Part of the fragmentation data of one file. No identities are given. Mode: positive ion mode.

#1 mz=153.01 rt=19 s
61.01 528
62.02 77
62.99 117
64.00 328
71.93 38
72.94 82
78.01 46
79.02 999
87.91 31
90.95 65
97.01 57
101.01 220
105.92 37
109.01 218
110.02 30
118.02 36
120.94 124
135.93 60
138.95 48
139.00 30
141.02 97
150.95 301

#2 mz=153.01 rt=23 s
61.01 279
62.99 41
64.00 101
71.93 29
78.01 49
79.02 999
100.01 21
101.01 252
109.01 242
110.02 28
114.00 50
114.99 37
118.02 47
123.01 386
123.99 31
139.00 27
141.02 74
150.95 408

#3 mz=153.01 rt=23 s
61.01 504
62.02 87
62.99 118
64.00 359
71.93 35
72.94 86
78.01 43
79.00 30
79.02 999
90.95 35
97.01 83
101.01 330
109.01 292
110.02 41
118.02 51
120.94 90
123.01 44
135.93 59
138.95 41
139.00 54
141.02 152
150.95 286

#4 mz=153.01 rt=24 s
61.01 161
62.99 27
64.00 55
78.01 45
79.02 999
101.01 166
109.01 172
110.02 28
114.00 161
114.49 20
114.99 30
118.02 22
123.01 816
123.51 42
131.02 28
132.01 35
134.92 24
141.02 47
148.96 21
150.95 451
153.01 25

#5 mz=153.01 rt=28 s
61.01 184
64.00 59
78.01 31
79.02 999
101.01 148
109.01 161
114.00 116
114.99 31
123.01 719
123.51 42
132.01 49
134.92 30
141.02 44
150.95 460

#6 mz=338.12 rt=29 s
60.65 21
99.60 20
116.00 19
159.60 21
175.37 25
211.04 20
338.12 999
338.16 45

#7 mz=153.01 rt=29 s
61.01 256
62.99 46
64.00 108
78.01 50
79.02 999
101.01 364
109.01 338
110.02 45
114.00 75
114.99 33
118.02 64
123.01 558
123.51 20
132.01 43
139.00 31
141.02 111
150.95 360

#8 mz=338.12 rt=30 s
53.01 73
54.25 91
74.45 78
95.94 79
117.50 79
158.05 82
175.55 91
219.98 144
338.12 999

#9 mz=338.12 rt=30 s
52.29 34
72.75 33
102.06 34
163.32 35
163.59 34
219.99 45
244.60 36
338.12 999

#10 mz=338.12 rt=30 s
50.81 546
53.69 512
55.90 539
57.25 559
61.95 474
82.27 517
101.95 664
113.66 653
126.76 544
136.60 487
164.08 520
219.98 999
252.33 625

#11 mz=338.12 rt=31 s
58.88 46
75.46 49
78.19 48
146.47 64
197.97 77
219.98 83
230.00 59
338.12 999

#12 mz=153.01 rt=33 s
61.01 264
62.99 20
64.00 75
78.01 30
79.02 999
100.01 22
101.01 317
109.01 335
110.02 34
114.00 74
114.49 23
114.99 24
118.02 94
122.94 24
123.01 616
123.49 26
132.01 29
141.02 150
150.95 382

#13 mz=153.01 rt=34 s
61.01 246
64.00 90
78.01 28
79.02 999
101.01 355
109.01 466
110.02 46
114.00 80
114.49 27
118.02 85
122.94 24
123.01 575
123.49 29
139.00 21
141.02 137
150.95 348
152.95 78

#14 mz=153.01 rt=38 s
61.01 124
64.00 26
70.66 21
78.01 30
79.02 849
101.01 231
101.31 24
109.01 154
114.00 92
118.02 51
122.94 75
123.01 999
123.49 36
131.02 27
131.65 22
132.01 48
134.96 38
141.02 82
150.95 365
152.95 102
153.01 45

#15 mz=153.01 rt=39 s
61.01 165
64.00 39
66.53 32
79.02 803
83.64 27
101.01 213
101.02 42
109.01 205
110.54 36
114.00 71
114.49 46
122.94 36
123.01 999
123.51 42
132.01 43
134.96 68
137.93 36
141.02 50
150.95 362
152.95 166

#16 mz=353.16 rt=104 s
88.28 11
185.04 21
191.10 11
203.05 33
353.05 9
353.16 999
353.29 5

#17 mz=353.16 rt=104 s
173.09 7
185.04 53
191.10 31
203.05 92
353.16 999
353.26 10

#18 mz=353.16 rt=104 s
62.32 180
67.05 885
68.09 208
74.34 187
75.89 193
80.67 175
81.07 694
87.97 195
95.05 228
109.10 744
164.38 178
185.04 193
200.53 191
203.05 224
216.52 181
219.99 323
337.24 196
353.16 999

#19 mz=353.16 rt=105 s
88.28 12
185.04 20
191.10 12
203.05 29
353.08 5
353.16 999
353.26 8

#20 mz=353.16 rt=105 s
173.09 11
185.04 56
191.10 35
203.05 86
353.16 999

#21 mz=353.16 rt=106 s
62.45 376
70.40 486
81.07 919
109.10 659
203.05 759
219.99 484
310.35 438
353.16 999

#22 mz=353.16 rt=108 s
185.04 16
203.05 29
216.44 17
353.16 999
353.26 5

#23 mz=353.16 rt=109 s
185.04 39
189.75 19
194.91 24
203.05 81
219.98 34
237.80 18
242.95 20
353.16 999

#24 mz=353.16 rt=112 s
57.18 483
67.69 441
114.27 441
169.83 534
219.99 999
230.11 559
232.77 484
339.44 482

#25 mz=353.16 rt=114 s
61.27 93
157.28 107
164.89 99
169.06 90
210.36 99
216.45 105
219.99 156
225.44 90
260.78 103
353.16 999

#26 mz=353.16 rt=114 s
65.32 34
66.71 35
94.62 36
104.60 37
113.65 36
194.00 41
216.45 198
242.43 31
333.82 38
353.16 999

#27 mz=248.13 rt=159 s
53.22 132
53.77 122
73.52 130
78.65 141
90.38 127
96.48 135
96.68 153
175.31 133
213.70 132
219.97 218
248.13 999

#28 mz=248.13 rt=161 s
60.08 714
71.63 597
219.99 999

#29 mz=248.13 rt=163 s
57.39 76
57.39 74
64.53 73
71.68 75
94.86 79
130.98 77
141.00 127
179.61 76
218.16 148
234.06 95
235.74 84
248.13 999

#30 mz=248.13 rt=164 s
50.73 905
54.71 779
55.05 861
97.89 812
107.17 719
107.95 767
219.98 999
241.68 825

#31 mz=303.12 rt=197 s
50.35 23
52.50 25
53.84 26
63.24 23
81.04 29
86.44 25
104.39 25
133.86 29
150.03 52
160.47 28
199.90 27
216.58 26
217.12 28
219.99 41
264.01 30
303.12 999

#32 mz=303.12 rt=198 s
54.03 6
84.98 8
102.95 6
217.12 18
218.11 8
232.13 7
303.12 999

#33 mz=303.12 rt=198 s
65.53 65
111.52 72
150.03 91
150.66 71
155.19 69
192.11 79
217.43 63
219.99 157
222.95 72
303.12 999

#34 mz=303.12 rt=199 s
90.77 12
90.97 11
120.05 9
150.03 9
217.12 38
217.14 13
231.69 11
279.10 10
303.12 999

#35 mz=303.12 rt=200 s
66.90 137
76.43 168
96.26 175
111.58 131
127.41 174
171.88 162
200.70 136
208.99 144
219.98 226
303.12 999

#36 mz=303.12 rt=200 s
81.31 16
81.77 16
87.62 16
110.57 15
217.11 22
217.13 61
282.91 17
303.12 999

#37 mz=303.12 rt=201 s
87.15 227
121.15 231
137.66 247
149.54 222
157.52 232
203.82 287
300.04 306
303.12 999

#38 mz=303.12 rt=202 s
56.18 511
58.20 510
68.22 513
72.15 506
90.56 524
93.98 513
108.94 568
116.46 623
131.96 509
164.98 575
186.67 663
219.99 999

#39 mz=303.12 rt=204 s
51.02 715
56.87 725
58.60 620
59.21 636
64.24 701
69.98 632
82.82 646
84.06 600
89.59 688
111.29 695
167.77 698
219.98 999
303.12 751

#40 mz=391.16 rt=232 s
53.92 216
67.56 223
94.97 232
122.61 244
215.82 213
219.98 292
241.13 255
391.16 999

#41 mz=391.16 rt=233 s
57.95 195
67.15 218
77.03 227
108.96 229
216.21 241
219.98 229
249.87 200
391.16 999

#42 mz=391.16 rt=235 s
57.16 234
58.32 218
83.32 241
141.01 223
162.66 213
179.27 230
186.15 218
220.00 241
308.06 231
391.16 999

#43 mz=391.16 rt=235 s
52.35 954
56.06 847
67.21 939
80.54 940
101.52 959
122.02 970
219.98 930
230.72 998
265.43 934
348.54 999

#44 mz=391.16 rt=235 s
54.45 29
64.03 33
70.09 26
99.31 31
100.83 32
125.39 30
139.21 34
186.25 31
216.05 128
226.08 36
241.13 42
391.16 999

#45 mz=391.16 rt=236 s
55.93 464
92.57 462
97.73 564
104.29 482
131.54 506
149.02 597
156.63 519
219.99 999
261.30 646
303.32 539
377.62 591
391.16 935

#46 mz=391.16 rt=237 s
54.45 487
59.43 506
62.69 452
70.07 443
113.68 566
130.64 482
135.09 516
219.99 999
222.48 546
247.95 484

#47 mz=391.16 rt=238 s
63.64 53
66.11 64
66.13 56
126.97 58
140.45 70
216.03 300
216.06 85
391.16 999

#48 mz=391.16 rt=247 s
140.04 885
187.09 940
220.00 999

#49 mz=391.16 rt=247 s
52.26 24
54.11 22
55.67 22
62.23 24
216.03 129
240.86 29
241.13 38
257.84 27
391.11 35
391.16 999

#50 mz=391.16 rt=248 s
50.22 272
58.61 228
61.08 255
84.66 235
140.05 285
162.17 241
219.98 441
241.13 339
306.06 289
391.16 999

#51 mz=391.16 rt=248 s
68.97 489
76.01 581
79.20 616
91.41 491
124.45 490
136.81 567
168.01 691
187.09 628
219.99 999
306.26 505

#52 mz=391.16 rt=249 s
58.92 171
126.28 192
141.09 165
192.26 207
220.00 252
307.15 190
335.10 365
391.16 999

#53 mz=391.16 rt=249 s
50.00 569
52.72 482
136.70 599
187.09 613
210.06 625
210.30 546
219.99 999
233.79 570
308.16 518
357.98 527

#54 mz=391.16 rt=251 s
52.03 559
55.55 663
65.87 546
80.88 652
187.09 999
220.00 944
351.88 740
360.42 676

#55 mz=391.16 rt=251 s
94.09 9
216.03 30
216.05 28
241.13 57
263.12 56
304.26 11
335.10 12
391.16 999

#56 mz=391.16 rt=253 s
51.32 144
119.66 145
187.09 177
206.39 141
219.99 211
241.14 231
269.17 163
335.10 216
391.16 999

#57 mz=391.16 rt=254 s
84.86 479
128.08 612
151.58 475
160.59 527
163.45 501
178.92 525
187.09 999
219.99 910

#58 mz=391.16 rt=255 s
107.24 139
108.62 141
137.47 141
145.76 130
149.02 141
187.09 232
189.64 136
206.73 139
241.13 158
288.72 165
335.10 298
391.16 999

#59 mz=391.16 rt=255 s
67.13 540
98.25 626
175.23 554
220.00 999
236.11 635
283.26 568
286.82 606
310.29 553

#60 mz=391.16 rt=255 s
191.23 18
216.03 69
241.13 32
263.12 22
278.78 19
304.27 18
309.78 18
370.30 17
391.11 37
391.16 999

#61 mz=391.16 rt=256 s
68.05 515
72.50 454
74.10 529
88.10 575
173.68 581
187.09 779
213.57 510
219.99 958
230.68 577
241.13 805
374.43 544
391.16 999

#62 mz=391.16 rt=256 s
52.11 21
65.52 24
98.88 24
103.22 24
109.98 25
130.16 25
216.04 153
325.73 26
335.10 29
391.16 999

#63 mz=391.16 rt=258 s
60.09 26
63.88 27
76.63 24
96.96 27
216.03 153
241.13 30
324.13 30
391.16 999
